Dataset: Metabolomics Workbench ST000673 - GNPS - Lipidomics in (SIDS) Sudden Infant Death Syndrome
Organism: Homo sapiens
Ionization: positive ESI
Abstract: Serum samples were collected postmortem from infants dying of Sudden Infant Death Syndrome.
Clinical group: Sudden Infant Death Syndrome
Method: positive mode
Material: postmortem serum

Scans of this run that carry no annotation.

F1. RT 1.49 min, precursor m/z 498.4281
{86.0968, 4} / {88.0772, 7} / {88.1136, 23} / {100.1137, 7} / {119.0867, 8} / {124.9961, 6} / {184.0735, 100} / {185.0770, 41} / {186.0789, 38} / {293.2713, 10} / {372.9738, 13} / {417.3724, 32} / {427.3654, 6} / {445.3708, 17} / {463.3747, 23} / {481.2555, 32} / {481.3856, 16} / {496.7433, 6}

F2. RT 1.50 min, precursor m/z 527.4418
{59.0632, 14} / {113.0968, 2} / {120.0921, 1} / {225.1835, 1} / {262.1200, 1} / {269.1394, 1} / {299.1969, 1} / {342.1842, 5} / {364.2943, 2} / {367.1863, 2} / {367.2055, 1} / {386.2667, 6} / {386.2898, 2} / {468.2806, 1} / {474.3513, 2} / {483.1665, 4} / {483.1899, 1} / {484.2452, 3} / {486.3022, 4} / {491.3078, 7} / {510.3901, 4} / {527.4365, 100}

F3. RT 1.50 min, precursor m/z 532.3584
{88.1172, 11} / {102.1252, 22} / {119.0796, 8} / {133.0878, 22} / {163.1472, 12} / {165.1233, 9} / {177.1085, 13} / {181.1776, 16} / {197.1899, 7} / {199.1660, 41} / {233.1961, 39} / {258.1726, 16} / {259.2032, 16} / {263.2088, 16} / {263.2432, 20} / {281.2393, 32} / {281.2542, 42} / {299.2578, 93} / {317.2680, 13} / {347.3099, 9} / {374.2091, 51} / {391.2595, 10} / {391.2812, 14} / {435.3476, 10} / {435.3589, 10} / {435.3738, 49} / {449.2617, 21} / {450.2012, 36} / {452.3887, 89} / {479.3591, 5} / {497.4023, 73} / {515.2394, 11} / {515.3551, 85} / {515.3840, 41} / {515.4142, 43} / {515.4328, 100}

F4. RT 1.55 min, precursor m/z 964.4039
{459.2476, 3} / {496.3362, 3} / {518.3211, 36} / {519.1408, 2} / {592.1710, 7} / {636.1641, 49} / {654.1724, 4} / {964.4017, 100}

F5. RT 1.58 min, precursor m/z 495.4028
{165.0308, 12} / {183.0432, 10} / {184.0725, 6} / {229.0020, 37} / {230.0057, 8} / {272.0546, 5} / {285.1682, 9} / {375.1851, 19} / {379.1028, 6} / {380.1117, 11} / {435.1678, 17} / {435.1888, 5} / {435.2185, 8} / {436.1717, 79} / {441.3775, 5} / {454.1732, 11} / {459.3803, 17} / {460.2816, 6} / {477.3802, 12} / {477.3973, 17} / {478.2192, 100} / {478.3392, 7}

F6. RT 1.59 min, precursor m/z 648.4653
{89.0619, 2} / {133.0912, 2} / {171.1011, 1} / {177.1107, 2} / {184.0766, 4} / {271.1895, 2} / {305.2484, 5} / {315.2147, 5} / {320.2169, 2} / {343.2337, 2} / {343.2465, 3} / {343.2632, 2} / {357.2617, 5} / {485.3053, 5} / {518.3270, 3} / {527.3598, 19} / {547.3534, 5} / {613.3575, 3} / {613.4265, 37} / {619.1572, 3} / {631.4338, 26} / {646.4144, 2} / {648.4675, 100}

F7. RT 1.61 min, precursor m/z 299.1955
{96.9532, 4} / {114.0517, 2} / {130.9375, 16} / {147.1184, 2} / {153.0117, 3} / {156.1037, 7} / {169.1013, 2} / {180.1718, 2} / {187.0003, 34} / {198.1071, 2} / {240.1241, 2} / {243.0568, 4} / {243.0724, 2} / {257.1539, 3} / {263.1993, 2} / {264.2660, 2} / {281.2244, 3} / {281.2471, 8} / {282.2585, 2} / {299.1960, 100}

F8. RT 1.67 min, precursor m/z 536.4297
{59.0634, 12} / {229.0016, 7} / {255.1588, 9} / {256.1584, 5} / {281.0443, 6} / {355.2937, 4} / {357.2758, 6} / {367.2984, 5} / {385.3184, 5} / {387.3204, 4} / {435.1707, 19} / {455.3770, 7} / {465.3645, 18} / {477.2204, 21} / {483.3820, 22} / {491.2383, 8} / {501.3922, 81} / {519.2139, 7} / {519.4009, 100}

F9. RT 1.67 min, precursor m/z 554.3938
{184.0721, 10} / {478.3246, 7} / {496.3392, 100} / {554.3913, 14}

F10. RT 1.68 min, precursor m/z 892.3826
{518.3229, 7} / {594.1741, 10} / {638.1580, 65} / {656.1755, 4} / {892.3788, 100}

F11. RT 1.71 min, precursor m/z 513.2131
{250.9835, 12} / {327.2003, 5} / {328.2063, 4} / {457.1501, 100} / {496.3963, 16} / {513.2123, 40}

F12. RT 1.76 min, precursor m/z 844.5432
{437.2065, 12} / {459.2487, 17} / {518.3224, 66} / {540.3041, 6} / {544.3375, 3} / {783.4219, 6} / {844.5432, 100}

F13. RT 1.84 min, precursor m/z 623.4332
{343.1950, 100} / {522.3583, 8}

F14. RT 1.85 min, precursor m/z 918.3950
{521.1400, 5} / {594.1680, 11} / {638.1581, 80} / {656.1675, 7} / {918.3970, 100}

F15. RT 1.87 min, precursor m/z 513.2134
{457.1520, 100} / {513.2158, 36}

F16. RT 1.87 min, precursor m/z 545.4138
{104.1075, 8} / {146.9823, 4} / {340.2934, 6} / {485.2637, 16} / {486.2676, 100} / {545.4142, 43}

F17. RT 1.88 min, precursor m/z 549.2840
{59.0636, 8} / {119.0857, 6} / {120.0896, 2} / {133.0637, 1} / {184.0745, 5} / {229.0030, 1} / {263.1270, 2} / {308.1244, 1} / {397.2018, 2} / {398.1978, 1} / {412.1913, 2} / {435.1758, 2} / {437.1923, 7} / {489.3166, 1} / {531.4357, 2} / {532.2761, 26} / {549.2855, 100}

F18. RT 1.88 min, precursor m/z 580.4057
{184.0735, 11} / {522.3551, 100} / {580.4047, 27}

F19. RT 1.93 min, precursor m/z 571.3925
{59.0630, 13} / {89.0607, 13} / {133.0860, 30} / {134.0892, 8} / {177.1129, 14} / {178.1145, 5} / {221.1362, 5} / {327.2020, 4} / {371.2260, 75} / {372.2292, 100} / {512.2811, 6} / {554.4337, 19}

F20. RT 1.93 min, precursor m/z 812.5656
{282.2812, 17} / {300.2885, 12} / {473.2662, 16} / {532.3378, 100} / {812.5599, 29}

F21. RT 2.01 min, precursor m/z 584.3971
{100.1136, 11} / {104.1098, 10} / {121.0984, 6} / {133.1043, 7} / {203.1788, 5} / {243.0192, 6} / {249.1889, 4} / {251.1946, 11} / {277.2296, 5} / {279.2248, 5} / {300.3064, 7} / {407.3119, 8} / {443.2567, 4} / {485.4287, 6} / {493.3422, 4} / {495.3978, 8} / {510.3428, 4} / {511.3688, 9} / {531.4096, 9} / {531.4410, 22} / {549.4522, 80} / {567.2936, 16} / {567.4546, 100}

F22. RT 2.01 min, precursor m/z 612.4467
{279.2321, 7} / {375.3622, 7} / {391.3619, 11} / {405.3709, 7} / {417.3279, 4} / {435.3444, 16} / {510.3523, 7} / {523.4467, 5} / {541.4612, 7} / {553.2582, 7} / {559.4673, 34} / {577.4812, 100} / {595.4880, 56} / {612.4384, 15}

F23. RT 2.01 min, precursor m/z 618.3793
{88.0777, 2} / {88.1136, 27} / {119.0856, 2} / {397.1993, 1} / {531.2731, 7} / {559.1699, 2} / {618.3727, 100}

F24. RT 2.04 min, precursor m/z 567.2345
{59.0634, 10} / {419.1757, 3} / {513.4385, 3} / {525.2425, 6} / {526.2418, 21} / {532.4368, 4} / {567.2416, 100}

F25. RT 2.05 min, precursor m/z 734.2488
{532.3377, 5} / {594.1620, 4} / {616.1754, 100} / {638.1561, 19} / {674.2288, 23} / {734.2415, 7}

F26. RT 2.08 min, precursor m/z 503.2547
{83.0503, 7} / {104.1046, 3} / {119.0824, 3} / {133.0643, 4} / {171.1208, 5} / {175.0119, 3} / {189.1110, 3} / {257.0563, 2} / {283.1140, 3} / {313.1202, 35} / {369.1870, 12} / {443.1607, 12} / {443.2462, 4} / {444.2471, 11} / {447.1880, 52} / {459.2360, 3} / {485.4111, 9} / {486.3382, 3} / {503.2518, 100}

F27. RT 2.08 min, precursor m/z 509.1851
{104.1064, 3} / {147.0148, 1} / {147.1155, 2} / {159.0797, 1} / {159.0896, 1} / {184.0721, 4} / {215.1422, 2} / {223.0509, 10} / {241.0605, 1} / {271.2033, 3} / {283.1730, 1} / {284.1762, 1} / {297.1186, 1} / {321.0223, 3} / {323.0312, 4} / {329.2338, 1} / {335.1767, 3} / {379.1016, 2} / {380.0958, 5} / {397.0643, 5} / {435.1625, 6} / {436.1573, 6} / {436.1781, 2} / {453.1205, 23} / {456.3596, 1} / {491.4203, 1} / {492.2226, 9} / {509.1835, 100}

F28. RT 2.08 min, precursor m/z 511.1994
{86.0977, 4} / {104.1079, 21} / {105.1108, 6} / {125.0004, 6} / {184.0732, 100} / {185.0765, 29} / {328.2926, 6} / {455.1349, 18} / {493.3488, 56} / {511.1983, 20}

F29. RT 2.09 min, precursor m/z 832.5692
{284.2943, 11} / {302.3056, 53} / {489.2185, 3} / {531.2737, 12} / {532.3314, 5} / {553.2557, 47} / {554.2574, 9} / {832.5732, 100}

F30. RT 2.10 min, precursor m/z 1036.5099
{397.2018, 6} / {506.3614, 11} / {531.2731, 100} / {548.3003, 46} / {1036.5020, 37}

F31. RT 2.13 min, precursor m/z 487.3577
{151.0511, 2} / {197.0082, 1} / {217.0972, 5} / {235.1085, 10} / {281.0710, 9} / {406.3789, 1} / {426.2591, 1} / {427.2132, 3} / {434.3688, 1} / {443.2552, 1} / {444.2585, 6} / {487.3595, 100}

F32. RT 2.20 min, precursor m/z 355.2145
{295.1947, 100} / {355.2157, 12}

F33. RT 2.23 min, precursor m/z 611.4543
{295.1938, 100} / {355.2157, 10} / {551.4343, 94} / {576.4727, 8} / {594.4792, 8}

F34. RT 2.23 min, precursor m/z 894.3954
{521.1366, 6} / {594.1672, 11} / {638.1570, 85} / {656.1654, 7} / {894.3963, 100}

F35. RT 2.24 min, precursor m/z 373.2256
{81.0697, 8} / {161.1324, 4} / {264.2408, 7} / {271.9385, 10} / {284.2679, 21} / {295.1917, 100} / {309.2852, 8} / {312.9906, 8} / {313.2141, 6} / {332.2556, 14} / {338.2823, 4} / {338.3117, 16} / {355.2195, 16} / {355.2866, 8} / {356.1074, 17} / {356.2956, 4}

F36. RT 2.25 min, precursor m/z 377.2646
{256.9657, 4} / {295.1937, 84} / {336.2021, 4} / {336.2246, 12} / {377.2641, 100}

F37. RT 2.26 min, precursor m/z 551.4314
{119.0841, 16} / {120.0887, 10} / {135.0809, 4} / {231.1742, 9} / {232.1755, 6} / {237.1635, 9} / {238.1683, 6} / {295.1928, 36} / {310.1407, 9} / {382.1796, 14} / {383.1872, 40} / {400.2152, 5} / {413.1989, 6} / {439.1382, 4} / {534.1971, 69} / {534.2888, 100} / {551.4356, 54}

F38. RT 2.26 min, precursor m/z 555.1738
{404.1645, 18} / {421.1937, 2} / {454.1878, 1} / {497.2794, 3} / {555.1740, 100}

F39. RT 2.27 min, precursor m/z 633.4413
{351.2239, 4} / {498.1515, 12} / {571.1616, 6} / {571.1852, 4} / {573.4169, 19} / {615.1681, 7} / {615.4297, 4} / {616.1755, 100} / {616.5204, 5}

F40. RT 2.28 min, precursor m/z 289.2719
{59.0648, 21} / {98.9784, 9} / {107.0791, 37} / {121.1075, 30} / {123.1187, 20} / {147.1241, 22} / {187.1518, 49} / {191.1786, 100} / {212.1009, 53} / {218.2004, 20} / {226.1784, 41} / {254.2156, 65} / {272.1368, 89}
